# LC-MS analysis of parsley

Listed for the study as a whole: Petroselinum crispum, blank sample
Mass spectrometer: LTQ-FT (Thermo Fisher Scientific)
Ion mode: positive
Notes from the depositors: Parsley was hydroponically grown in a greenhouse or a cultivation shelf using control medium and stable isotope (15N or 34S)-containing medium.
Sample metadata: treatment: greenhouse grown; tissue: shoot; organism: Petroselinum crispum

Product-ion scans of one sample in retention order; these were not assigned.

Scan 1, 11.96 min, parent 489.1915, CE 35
'147.178': 58, '147.999': 999, '243.897': 38, '344.210': 109, '471.461': 68

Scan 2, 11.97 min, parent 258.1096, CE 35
'103.951': 999

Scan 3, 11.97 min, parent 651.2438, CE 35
'309.034': 143, '310.269': 196, '346.158': 178, '358.098': 166, '375.227': 253, '405.351': 212, '443.067': 237, '503.139': 400, '504.064': 467, '505.030': 712, '519.122': 355, '552.870': 999, '561.216': 166, '632.580': 174

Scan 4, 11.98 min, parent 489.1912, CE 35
'147.926': 999

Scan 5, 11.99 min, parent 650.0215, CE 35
'309.175': 999, '333.907': 545, '372.203': 232, '447.012': 281, '451.421': 401, '453.934': 353, '503.561': 654, '504.233': 352, '552.309': 280, '597.487': 867, '605.580': 453

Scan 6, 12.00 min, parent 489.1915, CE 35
'147.924': 999

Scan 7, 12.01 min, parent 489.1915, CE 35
'146.912': 397, '148.021': 999, '149.063': 215, '345.049': 54, '357.153': 70, '370.974': 33, '419.146': 39

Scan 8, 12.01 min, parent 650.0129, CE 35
'265.150': 129, '307.201': 81, '378.884': 157, '380.461': 184, '485.289': 80, '502.959': 94, '504.156': 271, '551.563': 219, '552.207': 999, '606.910': 94, '632.451': 148

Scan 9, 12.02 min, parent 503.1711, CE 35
'233.735': 716, '283.099': 201, '291.222': 261, '311.004': 386, '312.061': 282, '323.724': 181, '355.217': 426, '357.228': 706, '367.369': 999, '383.318': 328, '384.044': 653, '404.821': 323, '427.188': 521, '485.232': 801

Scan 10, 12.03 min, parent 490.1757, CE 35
'148.057': 999

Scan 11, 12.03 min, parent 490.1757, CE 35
'147.961': 999, '183.058': 54

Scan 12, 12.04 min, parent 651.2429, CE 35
'271.172': 44, '288.833': 134, '306.802': 102, '310.220': 44, '324.923': 999, '342.946': 228, '472.124': 183, '486.434': 239, '487.084': 132, '504.664': 88, '634.328': 129

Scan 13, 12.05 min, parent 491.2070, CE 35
'147.004': 489, '148.006': 999, '149.102': 590, '219.229': 166, '230.168': 33, '250.184': 55, '344.180': 84, '344.919': 56, '368.871': 35, '371.137': 39, '380.239': 31, '419.206': 94, '420.326': 71, '473.925': 46

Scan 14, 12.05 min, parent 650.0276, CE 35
'219.253': 264, '306.919': 689, '398.900': 930, '415.482': 654, '442.017': 462, '500.274': 294, '503.407': 632, '504.112': 236, '514.370': 999, '552.146': 225

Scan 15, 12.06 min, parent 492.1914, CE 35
'147.972': 999, '183.046': 53

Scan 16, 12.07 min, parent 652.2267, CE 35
'258.955': 35, '270.947': 73, '288.249': 94, '288.853': 251, '306.958': 66, '310.120': 62, '324.399': 154, '325.034': 999, '343.220': 90, '472.252': 90, '486.776': 342, '504.814': 79, '634.136': 157

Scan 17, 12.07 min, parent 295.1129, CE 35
'144.022': 154, '148.098': 550, '211.171': 32, '233.120': 30, '234.990': 105, '258.945': 187, '277.066': 999

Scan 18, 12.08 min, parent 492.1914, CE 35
'147.890': 999, '149.048': 304, '183.115': 113, '183.984': 45, '296.321': 31, '301.870': 42, '342.118': 41, '344.846': 64, '346.097': 77, '394.976': 41

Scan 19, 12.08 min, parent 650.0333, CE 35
'294.344': 280, '436.918': 355, '501.978': 258, '503.183': 429, '510.857': 334, '514.275': 175, '552.051': 999

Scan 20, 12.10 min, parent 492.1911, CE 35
'147.937': 999, '183.026': 82, '344.801': 47

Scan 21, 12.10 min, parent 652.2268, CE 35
'253.012': 31, '271.023': 53, '288.844': 250, '307.028': 85, '324.791': 999, '342.979': 152, '472.053': 165, '485.667': 43, '486.826': 335, '503.982': 39, '504.911': 100, '615.904': 38, '634.040': 128

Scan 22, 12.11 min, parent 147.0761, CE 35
'129.913': 999

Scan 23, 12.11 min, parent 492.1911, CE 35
'147.974': 999, '149.083': 330, '182.999': 121, '184.089': 59, '322.884': 48, '344.986': 61, '345.951': 63, '474.741': 97, '476.378': 53

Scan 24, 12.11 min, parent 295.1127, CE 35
'143.976': 142, '148.028': 360, '161.097': 49, '171.102': 44, '177.168': 49, '178.926': 49, '204.185': 64, '219.154': 73, '235.119': 79, '248.749': 112, '259.045': 135, '267.204': 92, '277.091': 999, '278.144': 56

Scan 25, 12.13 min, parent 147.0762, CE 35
'129.947': 999

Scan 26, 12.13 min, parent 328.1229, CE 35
'133.045': 185, '134.066': 77, '148.028': 181, '155.092': 39, '177.122': 62, '178.208': 39, '237.882': 51, '239.144': 58, '267.887': 42, '291.190': 39, '292.272': 54, '300.315': 71, '310.240': 999, '311.221': 115

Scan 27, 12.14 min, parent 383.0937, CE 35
'134.072': 237, '203.079': 365, '207.957': 100, '220.885': 332, '245.052': 223, '263.286': 178, '267.268': 157, '293.145': 296, '299.041': 185, '320.975': 409, '323.367': 105, '325.183': 115, '354.190': 427, '365.092': 999

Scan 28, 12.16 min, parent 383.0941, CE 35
'148.060': 291, '174.878': 118, '202.965': 619, '221.116': 999, '283.086': 348, '291.053': 974, '292.115': 215, '293.137': 368, '310.178': 404, '322.131': 250, '322.937': 184, '347.224': 157, '354.797': 290, '365.700': 478

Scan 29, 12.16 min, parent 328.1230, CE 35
'133.157': 118, '134.027': 45, '147.936': 151, '176.902': 50, '217.966': 50, '239.120': 68, '239.999': 45, '268.309': 47, '286.255': 72, '292.007': 117, '310.299': 999, '311.381': 47, '314.193': 77, '319.044': 85

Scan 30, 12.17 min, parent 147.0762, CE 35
'129.928': 999
